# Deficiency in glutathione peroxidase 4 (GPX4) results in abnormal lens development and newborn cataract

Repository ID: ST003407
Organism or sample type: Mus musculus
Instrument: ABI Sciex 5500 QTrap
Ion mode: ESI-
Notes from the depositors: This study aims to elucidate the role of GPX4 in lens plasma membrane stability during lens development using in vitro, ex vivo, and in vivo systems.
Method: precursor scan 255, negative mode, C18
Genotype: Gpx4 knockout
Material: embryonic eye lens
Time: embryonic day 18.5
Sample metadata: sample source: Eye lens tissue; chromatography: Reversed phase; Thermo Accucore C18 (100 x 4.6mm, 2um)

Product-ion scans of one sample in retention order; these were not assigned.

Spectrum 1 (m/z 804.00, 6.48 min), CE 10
436.96 63.43, 446.88 58.54, 487.19 65.87, 497.94 58.54, 513.96 56.10, 562.13 63.43, 576.00 73.19, 679.86 70.75
743.89 78.03, 803.84 100.00

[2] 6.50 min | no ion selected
301.10 28.08, 319.89 89.45, 335.67 24.56, 339.38 61.43, 383.75 100.00, 401.88 24.56, 410.85 35.08, 470.00 100.00
638.00 26.32, 667.35 40.36

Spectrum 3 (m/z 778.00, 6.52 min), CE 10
306.15 64.45, 323.95 48.88, 332.03 53.32, 373.06 51.12, 400.89 60.01, 442.00 60.01, 460.90 44.43, 577.95 46.66
593.83 57.76, 777.91 100.00

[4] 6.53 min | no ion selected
319.35 35.21, 358.83 100.00, 382.88 19.71, 400.00 33.81, 422.00 21.13, 437.67 19.71, 506.76 26.76, 605.24 26.76
640.00 21.13, 778.89 21.13

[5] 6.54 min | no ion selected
301.57 13.51, 353.14 22.97, 358.97 100.00, 399.00 22.97, 463.54 18.92, 491.00 20.28, 502.82 13.51, 511.06 16.21
555.50 24.33, 594.14 16.21

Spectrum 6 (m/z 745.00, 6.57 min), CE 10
432.94 26.51, 500.93 21.90, 520.95 30.25, 540.91 27.10, 560.94 22.77, 580.92 27.10, 600.91 22.47, 684.91 21.90
724.89 26.51, 744.93 100.00

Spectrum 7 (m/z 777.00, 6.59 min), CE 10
426.91 25.34, 508.89 28.56, 528.90 29.49, 532.99 28.56, 552.96 26.73, 563.00 27.20, 596.95 24.89, 612.91 28.56
756.91 51.61, 776.89 100.00

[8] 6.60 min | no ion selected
315.00 49.15, 342.60 55.91, 358.82 100.00, 413.24 28.81, 451.40 25.42, 457.10 71.19, 470.74 54.25, 485.38 40.67
573.31 23.73, 776.11 33.89

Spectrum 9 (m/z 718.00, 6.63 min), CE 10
302.05 23.75, 313.15 23.75, 357.00 24.87, 360.24 24.30, 425.98 24.30, 502.26 53.61, 637.89 30.93, 657.93 24.87
697.94 32.59, 717.92 100.00

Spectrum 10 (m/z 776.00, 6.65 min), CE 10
447.90 50.93, 511.90 58.50, 515.85 67.92, 531.97 90.58, 550.04 69.82, 591.90 75.49, 612.01 75.49, 695.94 83.01
715.94 92.43, 775.90 100.00

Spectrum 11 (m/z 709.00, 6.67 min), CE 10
331.06 48.14, 393.06 46.66, 440.93 43.70, 482.91 65.92, 504.92 48.88, 564.90 49.63, 628.89 57.03, 668.86 54.05
688.92 42.97, 708.98 100.00

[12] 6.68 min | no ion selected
303.15 2.24, 313.23 4.62, 358.94 3.59, 376.18 1.26, 400.36 2.43, 466.60 1.03, 667.68 100.00

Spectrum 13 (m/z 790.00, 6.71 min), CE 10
339.99 57.37, 437.19 100.00, 461.89 63.23, 503.91 66.16, 561.92 50.00, 565.97 54.39, 585.96 45.58, 669.85 41.19
725.81 48.54, 789.88 97.07

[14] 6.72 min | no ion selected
313.07 2.08, 358.90 1.05, 511.22 1.23, 667.71 100.00

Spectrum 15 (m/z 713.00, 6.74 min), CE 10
383.13 100.00, 468.95 45.68, 488.89 43.97, 508.91 47.41, 612.92 62.94, 632.92 54.30, 652.94 49.15, 672.91 46.56
692.91 51.71, 712.86 60.35

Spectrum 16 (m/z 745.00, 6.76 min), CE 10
496.92 62.01, 500.98 55.03, 509.25 79.83, 580.98 53.47, 624.90 73.63, 664.90 53.47, 684.89 63.57, 704.95 100.00
724.90 71.34, 744.86 99.22

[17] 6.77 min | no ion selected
322.08 5.42, 340.38 5.91, 358.42 8.62, 385.83 3.45, 444.67 3.70, 475.71 5.42, 492.15 5.66, 511.70 9.36
543.00 3.70, 667.70 100.00

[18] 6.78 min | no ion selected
315.55 10.32, 358.66 21.94, 383.00 12.90, 396.31 9.03, 413.00 11.61, 419.25 10.32, 442.50 13.55, 457.33 12.90
512.00 9.68, 667.66 100.00

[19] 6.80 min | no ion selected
314.33 48.68, 353.76 22.12, 380.30 22.12, 399.76 26.54, 405.67 23.01, 485.64 15.04, 531.27 15.93, 667.87 100.00
718.33 21.24, 806.15 15.93

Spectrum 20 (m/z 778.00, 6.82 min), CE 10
255.28 90.62, 315.02 46.88, 331.30 53.12, 574.01 48.44, 637.85 45.31, 657.90 45.31, 718.37 100.00, 737.93 50.00
777.87 50.00, 778.09 59.38

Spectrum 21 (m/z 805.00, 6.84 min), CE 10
497.01 47.27, 512.99 49.10, 520.93 49.10, 624.94 56.35, 664.76 65.48, 724.89 100.00, 744.87 49.10, 764.81 56.35
784.87 54.54, 804.84 58.20

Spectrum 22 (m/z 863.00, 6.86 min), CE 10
506.94 41.87, 528.85 45.34, 578.96 50.00, 606.91 44.19, 618.91 90.67, 698.91 46.51, 802.84 50.00, 842.79 40.70
862.92 100.00, 863.30 60.45

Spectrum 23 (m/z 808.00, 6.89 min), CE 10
307.04 35.35, 527.94 54.30, 559.91 45.68, 583.93 58.64, 687.93 37.94, 721.95 41.38, 747.96 39.65, 767.91 37.06
787.93 77.59, 807.86 100.00

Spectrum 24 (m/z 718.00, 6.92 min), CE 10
346.05 30.35, 360.97 76.42, 379.03 48.32, 400.95 30.35, 446.12 43.82, 531.92 41.58, 537.90 31.47, 597.99 28.10
697.86 50.59, 717.92 100.00

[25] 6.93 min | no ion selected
313.40 46.14, 324.25 57.71, 342.20 100.00, 373.00 61.52, 380.33 53.86, 386.70 100.00, 419.00 57.71, 639.57 38.45
777.67 46.14, 807.00 92.29

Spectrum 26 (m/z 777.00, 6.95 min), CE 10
365.09 39.65, 492.91 48.66, 512.94 39.65, 524.95 42.33, 552.94 78.37, 570.92 46.85, 572.90 40.55, 656.93 44.14
757.01 60.35, 776.90 100.00

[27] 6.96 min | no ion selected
314.00 12.12, 358.29 100.00, 399.27 15.15, 402.69 13.64, 412.00 18.18, 418.92 13.64, 429.67 21.22, 486.60 9.09
778.21 42.43, 805.77 28.78

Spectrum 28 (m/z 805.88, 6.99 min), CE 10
255.20 100.00, 386.38 42.11, 494.03 42.11, 565.80 47.36, 571.90 49.12, 661.95 57.91, 666.01 43.85, 738.05 47.36
745.44 42.11, 805.86 66.65

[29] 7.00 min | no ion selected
314.00 100.00, 320.40 48.00, 361.80 54.00, 370.33 28.00, 386.69 28.00, 399.11 60.01, 532.09 28.00, 718.12 32.01
778.90 37.99, 805.60 26.00

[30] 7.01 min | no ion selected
339.73 66.65, 342.62 51.86, 358.79 51.86, 371.29 100.00, 404.71 81.49, 493.10 59.28, 660.40 70.36, 764.46 85.21
778.18 66.65, 806.75 88.87

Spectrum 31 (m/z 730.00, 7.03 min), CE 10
303.19 50.78, 305.30 23.07, 401.93 46.14, 461.91 26.15, 515.27 46.14, 629.92 53.86, 689.86 27.69, 709.98 50.78
729.91 83.06, 730.19 100.00

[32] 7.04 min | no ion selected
314.43 28.56, 321.12 100.00, 325.03 46.44, 371.25 46.44, 384.82 17.86, 399.13 55.37, 461.40 21.42, 498.50 35.72
667.53 19.64, 778.52 26.78

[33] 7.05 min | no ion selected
324.88 100.00, 354.00 18.40, 413.17 25.29, 427.38 37.94, 485.24 40.23, 499.62 27.59, 532.05 29.88, 659.00 24.13
668.00 32.18, 689.50 27.59

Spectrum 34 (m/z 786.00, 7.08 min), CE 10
303.25 31.35, 304.19 32.20, 417.15 51.71, 435.14 100.00, 435.78 38.13, 448.02 35.60, 573.89 27.95, 699.40 33.06
765.91 32.20, 786.22 36.45

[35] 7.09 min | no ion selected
332.00 26.20, 359.05 100.00, 407.00 19.04, 423.50 12.70, 440.60 12.70, 484.93 16.66, 500.00 14.28, 655.43 15.08
707.50 14.28, 777.80 23.01

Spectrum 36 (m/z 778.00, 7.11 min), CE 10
346.21 92.29, 484.07 61.52, 524.16 97.41, 564.30 93.60, 636.01 33.33, 673.88 37.18, 717.96 34.62, 718.45 100.00
737.95 50.00, 777.85 48.71

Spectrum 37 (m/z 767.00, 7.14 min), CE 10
502.94 32.50, 522.94 32.96, 562.94 30.44, 582.92 28.86, 666.91 39.09, 686.89 35.45, 706.92 31.13, 726.91 32.06
746.86 46.83, 766.89 100.00

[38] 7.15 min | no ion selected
303.00 100.00, 342.00 14.82, 359.07 77.78, 392.82 37.04, 399.11 25.93, 406.60 88.87, 513.33 18.52, 716.71 33.33
788.40 22.22, 804.25 29.64

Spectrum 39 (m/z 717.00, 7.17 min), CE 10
343.06 43.33, 373.00 42.21, 376.94 44.43, 378.95 43.33, 492.96 70.02, 514.98 61.13, 532.97 54.44, 676.92 53.32
696.90 65.58, 716.97 100.00

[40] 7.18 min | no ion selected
302.42 31.03, 319.65 100.00, 334.88 20.68, 358.00 55.18, 380.75 51.71, 389.75 51.71, 399.50 79.30, 477.00 31.03
491.71 20.68, 778.67 62.06

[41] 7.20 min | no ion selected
342.60 20.00, 380.00 79.98, 385.17 56.69, 399.17 30.00, 406.33 86.67, 456.83 79.98, 488.00 39.99, 511.14 100.00
719.75 26.66, 778.78 39.99

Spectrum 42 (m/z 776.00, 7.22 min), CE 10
366.14 35.35, 477.96 27.59, 531.95 29.32, 571.99 28.44, 615.90 34.47, 631.94 30.18, 715.90 28.44, 735.90 31.88
755.86 37.94, 775.89 100.00

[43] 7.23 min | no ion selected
358.86 37.99, 364.00 32.01, 484.40 43.99, 490.79 36.01, 514.12 56.01, 606.00 41.99, 614.57 37.99, 716.57 39.99
778.56 100.00, 805.71 70.02

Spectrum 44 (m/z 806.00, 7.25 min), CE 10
255.20 40.38, 303.21 42.31, 341.92 30.76, 343.91 26.93, 459.94 36.55, 523.95 30.76, 601.84 28.86, 639.94 100.00
685.94 34.62, 805.92 61.52

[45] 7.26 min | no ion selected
321.00 31.81, 341.17 17.04, 358.40 15.91, 407.33 36.35, 437.54 15.91, 469.00 17.04, 490.33 15.91, 499.29 54.54
778.50 100.00, 806.65 29.54

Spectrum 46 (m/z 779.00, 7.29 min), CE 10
303.25 59.81, 494.89 52.93, 515.00 60.79, 534.92 68.60, 555.00 64.70, 598.96 61.77, 678.83 59.81, 738.86 88.23
758.88 66.65, 778.83 100.00

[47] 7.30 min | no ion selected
320.00 16.00, 339.89 81.98, 354.25 20.00, 358.82 100.00, 362.42 12.00, 385.91 54.00, 401.00 36.01, 420.40 18.01
427.75 30.00, 533.67 14.00

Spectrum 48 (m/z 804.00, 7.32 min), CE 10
255.31 42.85, 422.97 38.96, 443.90 50.63, 492.99 51.95, 499.96 38.96, 575.90 44.17, 619.94 49.34, 683.85 54.54
744.37 59.72, 803.86 100.00

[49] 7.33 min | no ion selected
301.80 25.68, 315.06 47.29, 338.82 13.51, 359.04 100.00, 382.75 27.03, 403.74 22.97, 428.00 32.42, 513.83 22.97
777.00 10.81, 805.00 20.28

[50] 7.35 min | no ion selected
302.70 46.00, 314.88 24.00, 322.44 39.99, 338.42 100.00, 359.07 89.99, 418.50 24.00, 429.00 30.00, 444.80 32.01
473.00 77.98, 778.12 32.01

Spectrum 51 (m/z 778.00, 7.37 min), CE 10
255.21 82.86, 348.19 64.31, 441.97 65.72, 529.93 88.57, 533.84 79.98, 549.89 74.27, 637.94 75.73, 677.89 70.02
737.88 82.86, 777.92 100.00

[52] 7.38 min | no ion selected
315.00 79.98, 386.20 53.32, 395.73 53.32, 399.50 23.33, 406.43 100.00, 428.12 70.02, 511.75 26.66, 540.00 79.98
599.50 36.67, 780.40 50.00

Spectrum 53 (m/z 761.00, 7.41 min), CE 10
406.98 70.65, 438.90 47.83, 471.02 45.65, 516.84 54.35, 528.91 41.31, 536.98 45.65, 556.98 80.42, 620.93 70.65
720.88 47.83, 760.85 100.00

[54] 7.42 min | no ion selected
313.25 8.42, 322.71 28.42, 338.88 6.32, 345.10 35.79, 358.95 100.00, 378.74 43.16, 402.00 12.63, 439.00 22.11
779.25 10.53, 887.00 10.53

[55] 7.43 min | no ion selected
302.69 21.88, 318.20 25.00, 339.25 14.06, 358.92 82.81, 364.60 23.44, 380.00 100.00, 419.00 46.88, 496.00 28.12
512.64 45.31, 543.00 14.06

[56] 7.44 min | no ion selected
301.10 21.62, 324.00 16.21, 340.17 31.08, 358.68 100.00, 368.25 20.28, 379.50 14.87, 406.09 45.95, 466.00 28.37
491.64 32.42, 780.00 24.33

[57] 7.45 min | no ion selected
314.29 17.20, 339.33 15.05, 359.04 100.00, 372.50 17.20, 386.44 15.05, 442.40 7.53, 482.75 11.83, 530.29 12.90
554.86 12.90, 777.60 25.81

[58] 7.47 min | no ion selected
302.74 30.76, 321.00 23.07, 327.12 18.46, 359.88 100.00, 382.33 21.53, 407.65 70.75, 434.80 41.53, 504.75 21.53
564.00 26.15, 778.36 27.69

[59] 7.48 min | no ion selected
302.86 34.01, 314.86 100.00, 323.00 30.00, 339.56 26.00, 358.48 39.99, 473.50 36.01, 499.00 83.98, 512.75 54.00
531.83 56.01, 804.64 48.00

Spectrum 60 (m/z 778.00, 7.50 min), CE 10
255.21 46.56, 298.90 46.56, 332.02 41.38, 440.91 50.00, 493.96 53.47, 517.87 39.65, 527.94 67.24, 597.95 74.12
718.41 43.12, 777.90 100.00

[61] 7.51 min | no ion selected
302.11 53.86, 320.00 61.52, 354.00 46.14, 362.80 38.45, 368.85 50.00, 378.00 57.71, 406.00 34.62, 427.50 53.86
502.71 34.62, 778.27 100.00

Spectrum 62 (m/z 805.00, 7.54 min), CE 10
492.95 55.71, 564.90 67.14, 580.94 62.84, 620.98 61.43, 642.90 67.14, 744.89 58.59, 745.51 58.59, 784.86 77.15
804.80 100.00, 805.04 67.14

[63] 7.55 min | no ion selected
321.17 60.89, 327.50 27.54, 340.00 28.98, 350.90 23.19, 359.06 37.67, 405.49 100.00, 532.00 52.20, 610.00 17.40
748.75 21.74, 778.86 17.40

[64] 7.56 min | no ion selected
301.42 46.88, 323.41 68.75, 342.00 31.25, 358.75 75.00, 373.00 25.00, 392.00 37.50, 418.50 43.75, 434.83 68.75
481.67 100.00, 554.64 53.12

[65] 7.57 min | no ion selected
301.25 27.03, 338.62 100.00, 348.82 27.03, 358.84 64.84, 378.00 21.62, 394.75 32.42, 410.93 59.47, 419.06 51.37
512.00 81.05, 531.67 75.63

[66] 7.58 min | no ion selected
301.55 20.01, 340.00 30.00, 362.00 30.00, 367.00 30.00, 378.00 30.00, 387.00 45.02, 398.50 100.00, 490.74 62.50
512.17 25.00, 777.29 32.52

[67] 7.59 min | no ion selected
304.43 14.09, 319.18 14.09, 342.75 11.27, 349.50 43.65, 358.94 100.00, 387.14 16.91, 408.00 14.09, 464.60 16.91
513.00 11.27, 718.00 11.27

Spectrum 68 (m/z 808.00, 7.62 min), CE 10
385.00 43.75, 419.05 47.92, 543.96 33.33, 545.96 34.03, 551.97 34.72, 583.88 38.18, 604.46 31.25, 707.90 39.58
787.83 52.78, 807.91 100.00

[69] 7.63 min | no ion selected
301.70 32.62, 321.57 32.62, 339.77 69.58, 358.91 30.44, 376.57 21.74, 406.00 56.54, 420.00 100.00, 441.00 60.89
452.00 78.27, 492.79 93.46

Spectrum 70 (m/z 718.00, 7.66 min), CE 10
342.06 37.04, 381.04 45.36, 435.91 42.60, 533.86 44.43, 558.02 37.04, 577.94 37.04, 617.88 49.07, 677.87 65.72
697.86 100.00, 717.86 48.14

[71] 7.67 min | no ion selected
314.84 52.39, 362.69 33.33, 398.60 57.13, 420.23 52.39, 427.33 38.09, 440.00 28.56, 532.17 100.00, 632.82 23.80
778.86 28.56, 806.00 28.56

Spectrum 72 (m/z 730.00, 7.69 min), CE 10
412.90 75.00, 465.91 100.00, 468.05 84.38, 525.92 78.12, 545.96 50.00, 565.90 96.88, 589.95 81.25, 609.87 62.50
629.98 75.00, 729.85 75.00

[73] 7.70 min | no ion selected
304.10 28.81, 321.00 25.42, 341.00 30.52, 359.00 50.83, 399.15 38.99, 420.88 59.33, 463.73 45.75, 470.80 59.33
515.08 100.00, 682.15 33.89

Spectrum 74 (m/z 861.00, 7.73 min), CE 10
428.91 65.87, 456.95 54.79, 488.93 50.78, 592.98 54.79, 696.97 58.74, 720.86 57.13, 760.97 50.78, 800.89 53.96
840.83 53.96, 860.85 100.00

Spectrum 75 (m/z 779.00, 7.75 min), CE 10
464.85 41.89, 474.99 37.16, 532.90 50.00, 534.90 45.26, 574.95 59.47, 614.91 53.37, 718.84 42.58, 738.79 50.68
758.89 48.66, 778.86 100.00

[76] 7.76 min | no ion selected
342.60 28.56, 352.82 66.65, 359.44 73.83, 396.00 57.13, 401.62 38.09, 405.11 100.00, 470.40 28.56, 532.67 35.72
665.75 26.20, 778.90 35.72

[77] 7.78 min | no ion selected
319.00 37.94, 335.00 13.79, 340.95 100.00, 358.74 22.41, 362.67 27.59, 384.83 25.85, 392.69 24.13, 411.00 13.79
444.33 24.13, 550.00 15.52

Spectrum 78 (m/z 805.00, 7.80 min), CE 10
338.95 49.39, 446.90 56.64, 524.94 57.81, 540.93 47.00, 578.91 45.78, 598.87 44.58, 600.90 62.65, 640.83 60.25
684.92 49.39, 804.86 100.00

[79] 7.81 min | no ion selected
301.05 100.00, 315.33 24.11, 323.10 36.60, 338.33 12.50, 351.93 18.75, 392.96 69.63, 424.00 16.08, 435.67 15.17
446.20 17.86, 512.05 69.63

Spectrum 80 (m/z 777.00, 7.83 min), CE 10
357.02 61.52, 446.86 89.75, 508.92 55.13, 550.95 74.37, 572.92 60.25, 575.15 53.86, 592.94 89.75, 656.89 55.13
696.97 56.40, 776.91 100.00

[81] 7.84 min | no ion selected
301.13 91.50, 322.92 7.83, 351.24 18.93, 359.17 10.18, 379.00 15.66, 393.11 6.40, 461.90 5.48, 511.60 100.00
630.86 9.53, 663.04 4.57

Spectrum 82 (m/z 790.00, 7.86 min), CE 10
326.12 29.52, 368.94 31.15, 397.99 37.70, 518.01 57.37, 525.88 26.22, 621.99 29.52, 625.85 39.36, 649.90 29.52
669.95 39.36, 789.85 100.00

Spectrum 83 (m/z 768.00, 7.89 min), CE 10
255.23 100.00, 433.00 32.06, 541.94 32.06, 543.84 51.27, 581.90 38.45, 583.94 28.20, 667.93 61.52, 687.85 34.62
707.89 35.89, 767.90 53.86

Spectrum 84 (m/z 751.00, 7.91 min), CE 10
426.95 40.50, 458.91 36.91, 506.94 41.02, 526.90 51.81, 546.90 66.16, 586.91 68.70, 690.89 45.63, 710.82 48.71
730.85 42.55, 750.86 100.00

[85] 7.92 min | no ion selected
301.12 100.00, 351.06 30.35, 358.70 29.05, 392.69 11.96, 404.29 11.11, 419.00 20.51, 501.40 11.54, 511.71 11.54
537.90 44.43, 613.57 16.24

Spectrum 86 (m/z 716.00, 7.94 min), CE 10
299.08 43.21, 329.96 41.97, 469.91 51.86, 471.98 76.56, 479.95 39.50, 491.94 66.65, 543.26 38.28, 552.03 43.21
655.84 87.65, 715.92 100.00

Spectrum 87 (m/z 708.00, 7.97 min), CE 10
310.94 56.59, 321.05 35.52, 463.94 39.48, 499.90 40.14, 523.88 42.11, 583.91 34.20, 587.91 40.80, 667.95 51.32
687.87 59.23, 707.89 100.00

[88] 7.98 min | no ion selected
320.94 100.00, 339.00 26.66, 359.24 93.31, 368.25 17.77, 406.00 26.66, 419.57 22.22, 488.71 26.66, 531.50 53.32
610.00 44.43, 778.82 22.22

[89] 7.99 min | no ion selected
301.53 35.94, 341.44 100.00, 359.15 40.60, 383.12 21.88, 398.81 84.33, 406.33 29.66, 465.40 18.74, 520.57 15.62
536.43 39.04, 571.40 18.74

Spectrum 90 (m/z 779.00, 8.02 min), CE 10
514.93 54.44, 534.93 44.56, 574.97 86.13, 594.90 51.46, 614.91 44.56, 618.90 43.55, 698.89 48.51, 718.93 40.60
738.92 57.91, 778.88 100.00

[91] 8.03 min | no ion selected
321.40 10.35, 340.71 34.47, 358.33 100.00, 362.75 13.79, 383.40 32.76, 406.25 67.24, 418.71 15.52, 435.20 13.79
446.75 13.79, 805.00 15.52

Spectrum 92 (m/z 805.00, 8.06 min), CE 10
492.97 55.13, 560.95 61.23, 580.90 61.23, 620.92 60.30, 660.94 66.85, 684.90 55.13, 724.87 74.32, 744.85 62.16
784.84 80.37, 804.85 100.00

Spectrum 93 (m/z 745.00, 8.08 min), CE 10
367.02 34.77, 497.01 46.95, 500.95 29.27, 538.93 34.77, 540.88 53.66, 580.92 34.77, 684.94 51.22, 704.91 39.62
724.97 34.16, 744.91 100.00

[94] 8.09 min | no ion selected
302.74 33.33, 314.31 25.63, 323.00 56.40, 359.21 58.98, 401.12 87.16, 463.25 23.07, 489.50 46.14, 497.08 51.27
540.09 82.03, 778.60 100.00

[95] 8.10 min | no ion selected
301.15 37.50, 322.96 100.00, 352.00 52.49, 358.92 45.00, 398.64 42.50, 409.60 30.00, 552.20 39.99, 590.00 52.49
674.00 30.00, 777.30 52.49

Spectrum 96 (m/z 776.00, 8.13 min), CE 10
362.95 49.34, 438.07 67.53, 549.87 44.17, 551.95 55.86, 569.94 55.86, 571.88 44.17, 602.20 50.63, 655.89 80.52
755.92 66.21, 775.88 100.00

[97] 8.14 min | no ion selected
301.57 83.35, 341.61 97.27, 358.62 100.00, 379.25 33.33, 466.50 38.89, 479.83 41.67, 513.00 33.33, 531.15 36.13
614.21 38.89, 804.40 58.35

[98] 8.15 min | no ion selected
339.38 55.37, 358.43 53.56, 371.00 37.50, 401.11 28.56, 404.50 28.56, 438.33 25.00, 539.05 26.78, 597.68 100.00
612.94 78.56, 706.33 25.00

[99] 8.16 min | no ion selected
301.77 20.37, 358.96 32.40, 418.86 21.30, 462.31 35.18, 507.57 20.37, 526.85 22.22, 597.63 100.00, 641.21 23.14
804.88 21.30, 974.00 16.66

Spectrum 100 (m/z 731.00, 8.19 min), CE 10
363.00 37.01, 486.97 38.50, 502.96 39.11, 506.97 38.21, 526.93 50.15, 566.94 35.82, 670.89 40.31, 690.89 37.30
710.93 59.72, 730.90 100.00
